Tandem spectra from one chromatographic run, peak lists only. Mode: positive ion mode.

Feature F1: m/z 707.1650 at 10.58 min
mz,intensity
707.1694,100
299.0635,18
356.0729,10
359.0224,9
357.0601,8
301.0576,8
431.0889,8
705.3309,7
300.0584,7
362.0216,7

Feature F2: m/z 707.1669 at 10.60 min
mz,intensity
707.1674,100
360.0273,20
223.0643,17
355.0667,13
357.0664,13
225.0648,12
287.0079,10
299.0652,10
301.0607,10
300.0539,9

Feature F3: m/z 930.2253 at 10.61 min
mz,intensity
930.2281,100
355.0702,35
356.0777,23
357.0641,17
299.0603,16
371.1036,15
301.0552,14
373.0818,14
429.1038,12
431.0846,12

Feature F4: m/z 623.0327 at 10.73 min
mz,intensity
540.0060,100
623.0320,96
477.9894,45
558.0181,29
475.9944,28
455.9887,27
413.9753,19
393.9673,18
541.0080,14
415.9705,12

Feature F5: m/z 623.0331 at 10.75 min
mz,intensity
623.0317,100
540.0038,96
477.9893,44
558.0161,32
475.9944,23
455.9863,19
393.9690,16
413.9757,13
415.9739,12
541.0132,12

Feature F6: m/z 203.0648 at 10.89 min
mz,intensity
203.0643,100
188.0367,19
163.0324,12
158.1194,8
170.0863,7
160.0844,7
147.0901,6
144.0619,6
162.0878,6
126.0523,6

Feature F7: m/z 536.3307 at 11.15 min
mz,intensity
282.2780,100
253.0419,52
309.1060,45
365.1660,40
499.2722,29
299.3074,18
283.2836,18
281.2946,17
254.0450,11
327.1129,10

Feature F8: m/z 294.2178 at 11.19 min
mz,intensity
249.1596,100
221.1651,49
125.0721,39
247.1400,34
294.2196,33
250.1628,17
134.0995,14
237.1235,14
292.2016,12
138.0773,12

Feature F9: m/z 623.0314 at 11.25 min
mz,intensity
623.0291,100
540.0090,75
558.0129,36
477.9920,29
455.9871,19
475.9984,17
393.9705,12
415.9747,11
541.0058,9
457.9826,9

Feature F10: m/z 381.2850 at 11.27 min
mz,intensity
291.1715,100
381.2859,95
336.2307,82
234.1126,38
112.0784,22
292.1718,21
206.1234,20
180.1026,19
337.2347,19
279.1667,15

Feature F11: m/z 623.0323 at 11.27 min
mz,intensity
623.0346,100
540.0075,92
477.9855,41
558.0120,31
475.9931,29
393.9699,27
455.9860,23
413.9690,15
415.9675,12
331.9550,12

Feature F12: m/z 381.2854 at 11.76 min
mz,intensity
381.2837,100
291.1700,77
336.2283,65
234.1130,31
180.1049,17
279.1713,15
236.1280,11
263.1735,11
225.1585,11
126.0956,10

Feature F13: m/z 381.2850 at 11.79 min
mz,intensity
381.2834,100
336.2288,90
291.1714,66
234.1108,38
178.0869,21
112.0770,19
180.1007,19
126.0931,17
337.2224,15
292.1810,13

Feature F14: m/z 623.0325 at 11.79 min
mz,intensity
540.0036,100
623.0291,71
558.0121,41
477.9888,36
475.9930,34
455.9916,19
413.9682,15
541.0088,14
331.9595,14
393.9634,13

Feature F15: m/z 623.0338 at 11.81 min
mz,intensity
540.0048,100
623.0337,78
477.9904,43
558.0233,30
413.9798,24
415.9668,24
455.9846,24
393.9702,22
475.9907,17
351.9578,13

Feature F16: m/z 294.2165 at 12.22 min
mz,intensity
249.1560,100
221.1669,36
125.0727,36
294.2186,30
247.1425,27
164.9939,20
250.1621,16
137.0691,15
126.0732,10
164.1051,8

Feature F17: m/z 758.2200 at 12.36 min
mz,intensity
299.0611,100
359.0276,71
239.0954,49
167.0563,47
355.0676,34
225.0441,29
300.0621,28
415.0360,23
429.0907,15
360.0277,15

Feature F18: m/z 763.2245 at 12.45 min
mz,intensity
299.0616,100
300.0613,61
167.0561,47
301.0555,44
239.0943,40
359.0255,40
361.0252,36
241.0936,32
416.0373,29
355.0714,24

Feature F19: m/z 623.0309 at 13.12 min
mz,intensity
540.0056,100
623.0335,96
558.0174,36
477.9892,34
393.9702,27
475.9955,27
413.9764,16
455.9846,16
415.9721,14
541.0067,13

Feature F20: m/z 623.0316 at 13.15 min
mz,intensity
540.0056,100
623.0313,98
477.9880,41
558.0184,32
475.9924,27
393.9705,26
455.9885,20
415.9731,15
413.9770,15
541.0087,11

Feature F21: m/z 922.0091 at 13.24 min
mz,intensity
922.0121,100
622.0217,10
274.0927,9
244.1330,7
292.0962,4
245.1071,4
611.4927,4
741.0418,4
303.0994,4
204.0847,4

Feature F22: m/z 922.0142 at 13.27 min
mz,intensity
922.0129,100
622.0308,12
274.0947,5
204.0811,5
186.0711,4
789.9827,4
292.1122,4
660.7919,3
777.9547,3
428.2255,3

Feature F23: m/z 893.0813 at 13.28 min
mz,intensity
274.0909,100
230.1151,46
292.1001,36
204.0877,36
186.0748,24
622.0288,20
728.3900,14
729.3804,13
594.3248,11
293.1011,11

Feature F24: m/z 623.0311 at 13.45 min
mz,intensity
540.0060,100
623.0320,92
477.9890,39
558.0172,30
475.9931,22
393.9688,21
455.9869,19
413.9744,16
415.9719,14
331.9528,11

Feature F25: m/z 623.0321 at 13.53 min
mz,intensity
540.0060,100
623.0314,98
477.9894,45
558.0158,33
475.9930,27
393.9696,23
455.9850,22
415.9731,15
413.9763,15
331.9533,14

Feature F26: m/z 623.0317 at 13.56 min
mz,intensity
623.0314,100
540.0056,91
477.9880,38
558.0164,33
475.9929,21
393.9701,18
455.9878,17
413.9755,12
541.0062,12
415.9750,11

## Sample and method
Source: Cutibacterium acnes
MS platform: maXis
Material: culture supernatant XAD16 extract
Setting: anaerobic culture
Strain: KPA171202
Medium: BHI liquid medium
Method: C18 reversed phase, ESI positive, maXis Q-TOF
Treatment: monoculture
Dataset: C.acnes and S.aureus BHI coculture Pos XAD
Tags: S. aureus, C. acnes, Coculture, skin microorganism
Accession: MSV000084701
